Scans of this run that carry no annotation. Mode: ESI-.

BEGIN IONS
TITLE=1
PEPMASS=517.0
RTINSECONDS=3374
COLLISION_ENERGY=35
311.3 99
312.0 173
328.9 97
418.2 157
421.3 207
433.0 114
434.3 99
435.8 133
444.2 94
448.9 204
454.4 396
458.2 163
465.4 233
470.4 999
471.4 134
472.8 221
473.4 221
478.0 212
479.0 138
494.6 168
499.0 729
507.4 267
END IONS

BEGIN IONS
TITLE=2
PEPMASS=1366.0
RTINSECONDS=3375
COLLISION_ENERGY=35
393.2 999
END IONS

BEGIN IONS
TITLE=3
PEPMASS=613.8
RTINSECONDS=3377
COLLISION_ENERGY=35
263.4 153
359.5 186
388.1 254
409.5 183
455.0 356
462.1 586
467.9 113
485.4 125
498.9 176
522.9 164
530.3 447
538.9 417
553.3 281
555.4 133
567.3 822
569.1 178
569.8 182
584.5 135
595.3 534
596.0 999
596.8 365
605.0 479
END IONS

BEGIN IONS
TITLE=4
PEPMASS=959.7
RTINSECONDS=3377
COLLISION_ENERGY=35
797.7 210
832.0 384
912.9 521
941.8 999
957.3 214
END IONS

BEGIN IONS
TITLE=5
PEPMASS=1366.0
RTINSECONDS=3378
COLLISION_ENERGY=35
1362.9 999
END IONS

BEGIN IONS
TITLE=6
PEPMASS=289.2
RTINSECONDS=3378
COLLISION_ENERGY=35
98.7 15
169.0 11
226.9 11
245.3 23
253.2 39
271.2 999
283.3 14
END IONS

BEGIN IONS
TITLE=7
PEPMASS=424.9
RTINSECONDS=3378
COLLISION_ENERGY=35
123.1 221
247.3 103
299.1 109
329.1 189
330.5 406
337.1 129
357.2 78
358.4 281
363.0 285
366.2 212
369.0 269
379.1 654
381.2 999
388.2 176
392.1 183
396.2 113
405.8 74
407.1 696
407.7 118
416.0 473
END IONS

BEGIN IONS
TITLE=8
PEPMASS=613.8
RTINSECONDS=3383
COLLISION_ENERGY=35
276.2 155
379.3 207
444.1 395
461.1 307
476.9 553
480.4 185
489.4 220
500.7 179
525.3 278
529.9 607
558.9 168
567.2 498
568.4 258
570.1 601
577.0 653
578.3 249
587.6 196
595.4 999
596.9 144
602.1 400
604.4 499
613.9 220
END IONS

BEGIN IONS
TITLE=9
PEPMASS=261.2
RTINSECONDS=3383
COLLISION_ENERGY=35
111.1 17
215.0 68
217.1 20
243.1 999
245.2 32
END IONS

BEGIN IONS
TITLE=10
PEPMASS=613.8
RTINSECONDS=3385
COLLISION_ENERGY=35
253.0 168
259.3 158
266.0 264
399.2 261
400.2 177
518.1 461
532.2 135
535.4 371
539.2 182
540.1 165
542.5 316
550.2 326
553.6 208
556.6 303
567.0 396
567.9 230
568.6 564
570.8 547
581.8 999
595.5 414
596.2 222
603.9 152
END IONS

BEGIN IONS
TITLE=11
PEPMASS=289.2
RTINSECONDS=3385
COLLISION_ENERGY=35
160.8 17
227.1 10
242.3 42
243.0 17
243.8 20
245.0 90
253.3 44
271.2 999
271.9 19
END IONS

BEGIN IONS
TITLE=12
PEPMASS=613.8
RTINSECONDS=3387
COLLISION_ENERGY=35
306.0 299
313.2 326
403.8 431
422.0 326
480.1 193
496.7 164
531.5 300
541.9 298
548.5 223
550.0 375
556.2 362
559.7 758
561.2 579
567.8 410
569.5 161
577.1 334
578.4 412
586.8 164
595.4 236
596.1 999
604.4 881
613.7 383
END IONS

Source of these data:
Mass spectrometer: LTQ-FT (Thermo Fisher Scientific)
This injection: blank or medium control
Study: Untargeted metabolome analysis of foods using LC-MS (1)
